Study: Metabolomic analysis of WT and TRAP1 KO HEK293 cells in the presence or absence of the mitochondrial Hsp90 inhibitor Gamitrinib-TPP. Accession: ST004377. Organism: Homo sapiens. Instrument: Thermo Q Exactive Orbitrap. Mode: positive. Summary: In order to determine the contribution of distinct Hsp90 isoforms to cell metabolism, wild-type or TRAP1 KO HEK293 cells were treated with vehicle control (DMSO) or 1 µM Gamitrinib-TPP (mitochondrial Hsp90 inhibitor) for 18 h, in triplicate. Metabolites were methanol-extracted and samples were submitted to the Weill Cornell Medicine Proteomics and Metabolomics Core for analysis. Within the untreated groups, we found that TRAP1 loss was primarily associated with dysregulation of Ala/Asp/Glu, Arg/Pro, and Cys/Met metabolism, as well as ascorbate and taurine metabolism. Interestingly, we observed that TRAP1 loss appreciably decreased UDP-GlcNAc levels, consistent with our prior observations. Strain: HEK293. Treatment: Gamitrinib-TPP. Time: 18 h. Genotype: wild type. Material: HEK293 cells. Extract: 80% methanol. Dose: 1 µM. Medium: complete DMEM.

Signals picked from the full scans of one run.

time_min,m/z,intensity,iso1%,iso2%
7.62,154.061,2.3e4,-,-
7.62,252.102,2.2e4,-,-
7.62,141.091,2.0e4,-,-
7.62,435.107,2.0e4,-,-
7.62,93.045,1.8e4,-,-
7.64,277.101,2.7e5,-,-
7.64,342.170,1.7e5,14,-
7.64,271.096,1.6e5,15,-
7.64,216.058,1.3e5,-,-
7.64,416.260,1.2e5,33,17
7.64,460.224,1.0e5,32,-
7.64,367.169,7.3e4,33,-
7.64,361.164,5.7e4,-,-
7.64,234.024,4.9e4,-,-
7.64,211.996,4.4e4,-,-
7.64,298.061,3.7e4,-,-
7.64,100.051,2.8e4,-,-
7.64,369.135,2.7e4,-,-
7.64,187.180,2.5e4,-,-
7.64,392.287,2.5e4,-,-
7.64,502.410,2.4e4,-,-
7.64,181.015,2.4e4,-,-
7.64,154.123,2.4e4,-,-
7.64,154.085,2.3e4,-,-
7.64,454.219,2.2e4,-,-
7.66,329.142,2.1e5,13,-
7.66,389.150,1.2e5,-,-
7.66,476.202,5.8e4,-,-
7.66,282.030,4.8e4,-,-
7.66,180.044,4.3e4,-,-
7.66,82.065,2.4e4,-,-
7.66,487.130,2.3e4,-,-
7.66,271.002,2.3e4,-,-
7.66,236.124,2.3e4,-,-
7.66,115.075,2.2e4,-,-
7.66,190.097,2.1e4,-,-
7.66,262.059,2.0e4,-,-
7.66,347.184,2.0e4,-,-
7.66,226.180,1.6e4,-,-
7.68,132.109,2.6e5,-,-
7.68,248.149,2.0e5,10,-
7.68,258.068,1.5e5,-,-
7.68,132.113,8.6e4,-,-
7.68,217.092,7.7e4,-,-
7.68,279.099,3.6e4,-,-
7.68,542.227,3.3e4,-,-
7.68,187.058,3.1e4,-,-
7.68,87.093,3.1e4,-,-
7.68,346.189,2.8e4,-,-
7.68,274.113,2.7e4,-,-
7.68,244.079,2.6e4,-,-
7.68,454.004,2.6e4,-,-
7.68,118.123,2.3e4,-,-
7.68,294.082,1.9e4,-,-
7.68,159.065,1.9e4,-,-
7.68,246.145,1.8e4,-,-
7.70,146.081,1.4e5,-,-
7.70,168.063,1.0e5,-,-
7.70,174.124,8.3e4,-,-
7.70,132.119,5.8e4,-,-
7.70,278.103,4.9e4,-,-
7.70,205.056,3.6e4,-,-
7.70,274.043,1.9e4,-,-
7.70,440.240,1.9e4,-,-
7.70,143.107,1.8e4,-,-
7.70,79.042,1.7e4,-,-
7.72,132.098,2.9e5,-,-
7.72,196.058,4.0e4,-,-
7.72,86.099,3.0e4,-,-
7.72,296.095,2.6e4,-,-
7.72,276.067,2.2e4,-,-
7.72,140.082,2.1e4,-,-
7.72,153.102,2.0e4,-,-
7.74,318.077,1.0e5,24,16
7.74,174.076,3.5e4,-,-
7.74,105.074,2.2e4,-,-
7.74,164.143,1.9e4,-,-
7.77,218.139,2.3e5,-,-
7.77,334.054,6.7e4,-,-
7.77,147.998,1.9e4,-,-
7.77,256.175,1.8e4,-,-
7.79,113.046,3.3e4,-,-
7.79,156.065,2.9e4,-,-
7.79,140.969,2.5e4,-,-
7.79,111.092,2.2e4,-,-
7.79,134.117,2.1e4,-,-
7.79,87.055,1.9e4,-,-
7.79,394.063,1.7e4,-,-
7.81,138.055,1.2e5,-,-
7.81,214.064,1.0e5,-,-
7.81,199.001,9.4e4,-,-
7.81,329.006,7.1e4,17,-
7.81,200.997,3.5e4,-,-
7.81,366.095,2.4e4,-,-
7.81,140.057,1.6e4,-,-
7.83,262.982,1.1e5,-,-
7.83,372.103,1.0e5,-,-
7.83,248.170,1.8e4,-,-
7.85,160.108,8.9e4,-,-
7.85,168.946,7.5e4,-,-
7.85,304.008,2.7e4,-,-
7.85,286.996,2.4e4,-,-
7.85,302.974,2.0e4,-,-
7.85,220.971,2.0e4,-,-
7.85,364.016,1.7e4,-,-
7.87,247.004,2.0e5,12,15
7.87,146.019,1.9e5,-,-
7.87,78.956,2.9e4,-,-
7.87,184.920,2.9e4,-,-
7.87,234.918,2.5e4,-,-
7.87,207.028,2.4e4,-,-
7.87,286.942,1.8e4,-,-
7.87,288.030,1.7e4,-,-
7.89,373.106,1.7e4,-,-
7.92,276.144,1.5e5,17,-
7.92,331.064,5.2e4,-,-
7.92,207.081,4.8e4,-,-
7.92,205.086,2.5e4,-,-
7.92,325.047,2.2e4,-,-
7.92,229.155,2.1e4,-,-
7.92,355.025,1.7e4,-,-
7.94,178.086,2.3e5,11,-
7.94,150.051,5.2e4,-,-
7.94,218.092,4.4e4,-,-
7.94,309.069,4.2e4,-,-
7.94,350.096,2.5e4,-,-
7.94,391.072,2.4e4,-,-
7.94,175.108,2.2e4,-,-
7.94,157.076,2.2e4,-,-
7.94,334.038,2.0e4,-,-
7.94,407.050,1.9e4,-,-
7.94,188.079,1.8e4,-,-
7.96,186.112,7.0e4,-,-
7.96,287.088,5.2e4,-,-
7.96,336.033,5.1e4,-,-
7.96,265.035,4.9e4,-,-
7.96,303.065,4.0e4,-,-
7.96,205.107,3.6e4,-,-
7.96,206.094,3.3e4,-,-
7.96,328.114,2.9e4,-,-
7.96,118.065,1.8e4,-,-
7.96,398.127,1.7e4,-,-
7.96,290.269,1.7e4,-,-
7.96,418.036,1.6e4,-,-
7.98,146.060,1.4e5,12,-
7.98,170.060,4.6e4,-,-
7.98,270.058,4.6e4,-,-
7.98,222.112,4.3e4,-,-
7.98,203.183,1.8e4,-,-
8.00,152.071,4.0e4,-,-
8.00,414.077,2.5e4,-,-
8.00,262.165,1.9e4,-,-
8.02,338.118,1.2e5,16,-
8.02,311.034,7.7e4,-,-
8.02,144.081,7.5e4,-,-
8.02,206.040,5.5e4,-,-
8.02,130.065,4.5e4,-,-
8.02,174.112,3.8e4,-,-
8.02,398.099,3.2e4,-,-
8.02,227.079,3.2e4,-,-
8.02,392.095,3.0e4,-,-
8.02,175.086,2.6e4,-,-
8.02,299.986,2.6e4,-,-
8.02,244.093,2.2e4,-,-
8.02,376.118,2.2e4,-,-
8.02,310.000,1.8e4,-,-
8.02,117.066,1.7e4,-,-
8.02,213.123,1.7e4,-,-
8.04,221.092,7.5e4,-,-
8.04,343.060,7.4e4,21,-
8.04,170.117,6.5e4,-,-
8.04,132.081,5.6e4,-,-
8.04,209.996,5.1e4,-,-
8.04,295.057,5.0e4,-,-
8.04,420.094,4.6e4,-,-
8.04,352.011,4.0e4,-,-
8.04,321.078,3.6e4,-,-
8.04,234.046,3.0e4,-,-
8.04,243.053,3.0e4,-,-
8.04,249.988,2.6e4,-,-
8.04,134.031,2.2e4,-,-
8.04,235.049,2.0e4,-,-
8.04,74.023,1.8e4,-,-
8.04,376.145,1.8e4,-,-
8.04,265.177,1.8e4,-,-
8.04,354.285,1.7e4,-,-
8.04,216.160,1.6e4,-,-
8.06,136.062,2.9e5,-,-
8.06,254.031,1.9e5,-,-
8.06,232.049,1.8e5,-,-
8.06,276.025,9.2e4,-,-
8.06,234.015,8.6e4,-,-
8.06,289.053,7.1e4,-,-
8.06,365.055,5.7e4,-,-
8.06,359.038,4.3e4,-,-
8.06,273.075,3.9e4,-,-
8.06,256.028,3.3e4,-,-
8.06,337.056,2.9e4,-,-
8.06,425.063,2.4e4,-,-
8.06,327.008,1.9e4,-,-
